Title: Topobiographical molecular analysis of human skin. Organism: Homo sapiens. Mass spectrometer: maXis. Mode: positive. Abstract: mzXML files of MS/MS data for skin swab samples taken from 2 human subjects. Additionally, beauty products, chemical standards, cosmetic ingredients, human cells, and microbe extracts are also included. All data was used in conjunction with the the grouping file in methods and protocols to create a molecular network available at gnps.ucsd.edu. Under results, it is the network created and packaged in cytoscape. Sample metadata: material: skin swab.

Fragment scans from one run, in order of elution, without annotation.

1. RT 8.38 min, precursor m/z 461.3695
Main peaks (above 20% of base peak): [318.196	452.851	453.350	453.851	455.328	455.832	461.364]
Other peaks (below 20%): [102.067	133.087	166.091	177.113	188.105	199.122	221.140	239.151	253.290	254.143	265.162	276.152	318.700	326.709	329.189	358.277	385.366	393.207	396.908	439.240	439.715	444.336	445.338	451.711	454.352	454.859	456.231	456.329	459.278]

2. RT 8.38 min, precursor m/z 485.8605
Main peaks (above 20% of base peak): [351.201	466.344	474.864	475.362	475.866	477.339	477.838	483.375	483.874	485.854]
Other peaks (below 20%): [102.070	133.085	164.101	177.117	199.127	254.138	263.144	287.186	295.686	333.190	340.213	377.805	399.268	437.238	459.279	466.849	476.368	478.353	481.259]

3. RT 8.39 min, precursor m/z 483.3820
Main peaks (above 20% of base peak): [474.863	475.364	475.871	477.343	477.846	478.351	483.377]
Other peaks (below 20%): [102.072	115.078	120.074	183.217	192.994	230.162	232.130	243.156	255.299	265.167	274.171	276.160	340.718	348.722	349.732	351.203	351.694	380.784	385.227	397.209	431.326	452.032	461.785	466.368	467.339	474.505	480.378]

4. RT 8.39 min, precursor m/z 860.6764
Main peaks (above 20% of base peak): [860.666]
Other peaks (below 20%): [97.102	113.062	117.093	133.087	135.098	177.115	197.117	219.126	221.140	222.141	263.154	265.170	266.161	267.173	285.942	309.191	335.167	341.345	385.371	462.696	485.302	495.370	572.536	592.362	599.501	665.843	714.265	723.583	735.860	796.173	799.503	800.622	843.638	844.634	858.736]

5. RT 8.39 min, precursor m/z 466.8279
Main peaks (above 20% of base peak): [210.112	254.141	329.190	455.328	455.830	456.330	463.840	464.344	464.843	466.821]
Other peaks (below 20%): [133.085	175.957	184.897	188.049	276.155	297.302	318.197	340.211	340.282	382.811	391.354	421.348	438.250	455.127	461.461	463.328	463.794	465.301]

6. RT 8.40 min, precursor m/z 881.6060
Main peaks (above 20% of base peak): [881.599]
Other peaks (below 20%): [177.104	239.146	269.716	309.190	354.841	385.196	451.205	466.313	627.535	651.420	772.677	799.667	814.619	843.590	846.891]

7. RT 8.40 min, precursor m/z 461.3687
Main peaks (above 20% of base peak): [329.187	452.850	455.331	455.833	461.364]
Other peaks (below 20%): [124.083	133.083	232.130	254.148	276.160	290.021	293.209	295.700	296.186	318.187	329.685	341.342	376.382	377.872	393.225	433.307	435.215	444.322	444.842	453.358	453.849	454.361	455.414	456.329	456.848	458.328	459.277]

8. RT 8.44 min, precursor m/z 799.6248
Main peaks (above 20% of base peak): [133.087	177.113	385.367	799.615]
Other peaks (below 20%): [117.092	134.089	155.180	169.193	175.097	184.075	221.139	223.154	239.150	265.166	266.167	283.171	297.318	309.196	310.197	311.197	317.896	341.338	342.343	353.216	386.372	397.240	413.266	415.258	429.382	547.330	548.345	579.474	668.552	711.581	755.584	795.546]

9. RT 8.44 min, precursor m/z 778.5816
Main peaks (above 20% of base peak): [775.632	778.575]
Other peaks (below 20%): [95.083	105.034	109.030	135.094	135.112	175.135	177.117	243.120	253.008	261.101	268.168	291.873	334.353	385.365	409.278	493.442	505.316	506.312	511.470	521.452	522.254	524.474	535.453	536.471	693.564	757.601	758.598	772.288	773.603	774.625	775.427	776.518	776.627	776.781]

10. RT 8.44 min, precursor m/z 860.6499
Main peaks (above 20% of base peak): [133.086	177.113	277.090	309.289	341.333	385.369	441.283	442.263	485.309	591.367	591.516	592.368	777.572	799.629	800.641	843.644	844.661	845.648]
Other peaks (below 20%): [855.098]

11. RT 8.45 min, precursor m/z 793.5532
Main peaks (above 20% of base peak): [793.542]
Other peaks (below 20%): [110.104	135.124	177.104	265.166	296.891	297.319	302.951	310.930	326.249	327.196	353.214	354.894	406.776	503.360	509.457	511.406	518.870	521.459	522.456	523.470	524.468	525.475	538.521	547.393	547.501	549.496	550.493	552.536	578.523	605.558	649.995	666.281	752.205	760.759	791.436]

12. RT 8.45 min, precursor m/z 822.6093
Main peaks (above 20% of base peak): [822.600]
Other peaks (below 20%): [95.081	107.965	133.086	134.088	141.098	153.126	177.114	199.172	254.240	310.198	311.253	329.016	330.872	332.867	369.284	428.779	437.218	486.293	494.442	517.376	521.458	523.461	536.479	549.502	780.956	801.619	802.622	804.634	805.562	818.647	819.440	819.560	819.647	820.657	820.888]

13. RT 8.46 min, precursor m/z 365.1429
Main peaks (above 20% of base peak): [98.985	238.182	323.225	344.163]

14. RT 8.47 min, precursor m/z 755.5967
Main peaks (above 20% of base peak): [133.085	177.113	221.139	265.163	341.343	385.368	755.586]
Other peaks (below 20%): [111.116	117.091	134.089	178.117	219.121	253.291	254.289	297.310	309.189	327.199	342.340	353.222	386.361	397.243	415.259	429.394	441.266	473.412	491.438	503.310	504.304	504.850	624.506	667.533	711.574	712.549	751.526	752.521	753.524]

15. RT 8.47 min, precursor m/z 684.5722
Main peaks (above 20% of base peak): [667.536	684.564]
Other peaks (below 20%): [133.087	177.111	197.981	221.139	243.939	265.161	272.712	277.156	298.318	303.034	309.198	341.344	353.220	385.367	415.244	511.388	511.424	535.461	623.515	624.519	645.992	668.531	669.547	677.836]

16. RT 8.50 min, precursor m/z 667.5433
Main peaks (above 20% of base peak): [133.086	177.113	221.140	341.341	415.255	667.533]
Other peaks (below 20%): [117.089	127.149	141.161	161.115	178.113	188.098	197.229	222.139	223.155	239.145	253.292	265.166	268.177	297.318	298.321	309.185	342.343	353.217	371.229	372.243	385.367	386.368	397.241	416.250	489.133	579.479	582.786	623.519	624.505	664.477]

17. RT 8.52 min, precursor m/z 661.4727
Main peaks (above 20% of base peak): [661.464]
Other peaks (below 20%): [214.152	222.014	231.198	282.824	288.878	301.882	376.447	395.222	401.169	411.053	623.874]

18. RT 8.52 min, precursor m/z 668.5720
Main peaks (above 20% of base peak): [668.565]
Other peaks (below 20%): [117.087	118.096	133.086	134.089	155.177	175.098	177.111	178.114	184.843	211.237	221.138	243.935	253.288	263.157	265.160	265.990	297.313	309.192	327.209	341.339	353.221	371.224	372.224	385.366	386.371	386.430	387.373	415.253	416.259	429.408	473.418	580.500	610.096	623.512	624.513]

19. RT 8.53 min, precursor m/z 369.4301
Main peaks (above 20% of base peak): [369.427]
Other peaks (below 20%): [95.091	125.129	127.980	128.951	217.194	282.029	365.875	367.143]

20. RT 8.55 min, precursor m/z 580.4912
Main peaks (above 20% of base peak): [133.087	177.111	221.139	253.290	327.201	328.207	341.344	385.368	580.493]
Other peaks (below 20%): [97.102	113.132	117.088	125.135	129.985	134.091	141.162	151.103	155.176	178.110	183.211	197.228	211.236	222.142	239.151	252.278	254.291	265.164	283.175	297.317	329.209	342.348	386.370	387.376	448.413	491.440	535.454]

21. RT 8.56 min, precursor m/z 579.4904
Main peaks (above 20% of base peak): [133.086	177.112	221.138	327.203	341.341	385.369	579.483]
Other peaks (below 20%): [97.100	111.115	113.130	117.092	125.132	127.148	134.088	135.096	155.179	161.119	175.097	178.115	183.210	195.124	222.139	239.148	253.289	265.163	283.175	297.316	298.317	309.186	328.203	342.344	386.373	491.429	492.433	535.455	536.460]

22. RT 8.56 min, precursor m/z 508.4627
Main peaks (above 20% of base peak): [491.430	492.437]
Other peaks (below 20%): [123.942	133.087	151.095	156.978	172.948	177.111	202.924	203.102	239.151	285.827	341.348	343.344	346.176	398.796	398.831	447.395	447.454	449.787	465.374	467.821	491.519	493.439	494.448]

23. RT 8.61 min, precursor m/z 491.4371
Main peaks (above 20% of base peak): [133.087	177.113	195.122	239.150	447.404	448.408]
Other peaks (below 20%): [89.059	97.101	107.067	111.116	113.134	125.132	127.146	134.090	141.163	151.096	155.178	169.195	178.114	183.209	184.218	197.223	198.224	221.138	222.144	240.153	253.288	254.288	297.314	298.318	341.342	342.343	385.368	386.375	403.376	449.410]

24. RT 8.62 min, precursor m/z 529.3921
Main peaks (above 20% of base peak): [529.386]
Other peaks (below 20%): [107.967	133.082	169.051	191.902	327.258	343.252	417.666	447.397	469.384]

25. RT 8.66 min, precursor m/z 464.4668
Main peaks (above 20% of base peak): [195.123	447.405	448.408]
Other peaks (below 20%): [127.149	133.087	151.098	177.112	183.211	196.126	239.145	253.291	341.340	381.335	382.335	403.379	404.376	449.413]

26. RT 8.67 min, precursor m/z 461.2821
Main peaks (above 20% of base peak): [447.404]
Other peaks (below 20%): [95.085	97.096	113.124	119.968	133.040	133.086	151.092	155.189	162.991	164.989	177.114	178.126	181.003	195.121	205.991	207.031	235.067	253.283	341.341	359.353	367.239	385.369	403.378	415.264	416.273	418.284	447.531	448.408]

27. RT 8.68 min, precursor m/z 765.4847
Main peaks (above 20% of base peak): [107.083	109.098	111.040	112.052	112.077	117.092	182.099	187.097	188.101	191.071	209.081	281.173	299.222	300.235	301.222	321.202	381.323	382.331	403.373	404.381	423.259	425.372	467.256	486.321	488.323	507.298	556.345	745.752	762.050]

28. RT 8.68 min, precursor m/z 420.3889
Main peaks (above 20% of base peak): [133.086	151.096	403.377	404.382]
Other peaks (below 20%): [107.068	113.131	134.090	152.099	153.106	155.181	167.179	170.200	183.211	197.229	211.241	253.290	341.342	359.353	401.239	405.385]

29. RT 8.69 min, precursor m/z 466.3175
Main peaks (above 20% of base peak): [133.086	195.122	447.404	448.408]
Other peaks (below 20%): [97.106	107.069	111.120	113.136	127.151	135.098	141.162	150.971	156.179	169.195	177.112	183.211	184.903	196.125	197.126	227.201	236.048	250.862	254.296	285.290	341.342	354.826	381.335	382.337	383.177	399.125	403.383	421.356	449.410	450.419	464.430]

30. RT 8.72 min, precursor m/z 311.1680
Main peaks (above 20% of base peak): [105.070	118.080	135.045	136.047	146.073	161.097	177.053	309.131]
Other peaks (below 20%): [91.054	103.054	106.072	107.047	113.137	125.061	135.080	147.072	158.967	162.103	182.899	204.109	237.121	254.877	255.101	293.151]

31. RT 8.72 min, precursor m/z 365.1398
Main peaks (above 20% of base peak): [327.228	365.136]
Other peaks (below 20%): [98.985	123.040	138.992	219.865	233.204	321.329	335.222	351.303	363.138]

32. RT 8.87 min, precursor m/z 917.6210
Main peaks (above 20% of base peak): [125.993	162.103	163.113	247.930	248.910	249.127	267.123	267.182	277.924	321.930	341.939	385.805	389.210	415.173	454.935	471.237	521.976	527.301	529.306	545.968	546.979	565.969	655.983	675.982	677.969	693.366	749.433	750.440	752.439	789.993	805.489	809.010]
Other peaks (below 20%): [149.054	229.923	433.950	451.939]

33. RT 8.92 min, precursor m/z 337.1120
Main peaks (above 20% of base peak): [123.041	184.886	294.989	303.307	322.167	335.144	335.220]

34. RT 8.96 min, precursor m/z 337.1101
Main peaks (above 20% of base peak): [99.117	118.081	123.044	129.987	165.142	184.889	195.060	255.099	278.859	294.242]

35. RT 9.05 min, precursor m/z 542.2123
Main peaks (above 20% of base peak): [447.132	448.131	449.128]
Other peaks (below 20%): [134.946	135.064	167.053	191.927	193.054	211.059	213.062	214.973	248.992	265.021	267.001	269.016	283.031	284.032	285.010	286.019	297.045	327.039	343.071	355.070	359.066	361.082	387.095	406.115	429.145	450.133	451.114	465.138	466.143	539.430	540.408	540.432	540.447]

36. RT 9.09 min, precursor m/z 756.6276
Main peaks (above 20% of base peak): [739.575	756.620]
Other peaks (below 20%): [117.095	133.088	192.158	213.971	268.271	287.248	337.110	369.375	392.299	481.434	553.339	590.501	717.814	740.593	741.594	754.510]

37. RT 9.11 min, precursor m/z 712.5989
Main peaks (above 20% of base peak): [695.563	712.594]
Other peaks (below 20%): [133.085	177.114	232.170	243.092	308.104	309.278	328.072	413.395	441.201	563.497	601.533	605.739	663.409	664.460	667.112	696.571	698.576	709.519]

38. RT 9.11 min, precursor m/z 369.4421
Main peaks (above 20% of base peak): [123.936	284.807	316.819	324.322	338.880	341.120	366.757	367.206	367.681]

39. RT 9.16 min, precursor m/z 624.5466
Main peaks (above 20% of base peak): [607.515	608.517	624.540]
Other peaks (below 20%): [111.113	133.086	134.090	177.111	219.977	255.233	265.171	281.326	283.182	284.827	299.293	309.198	325.349	327.202	328.204	369.363	369.794	413.382	414.391	423.828	562.557	609.484	611.418	621.344]

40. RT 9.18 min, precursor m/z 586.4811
Main peaks (above 20% of base peak): [215.092	584.433	586.477]
Other peaks (below 20%): [141.117	142.111	184.887	285.173	302.135	370.791	420.862	429.883	516.280	567.395	567.691	569.455	583.460]
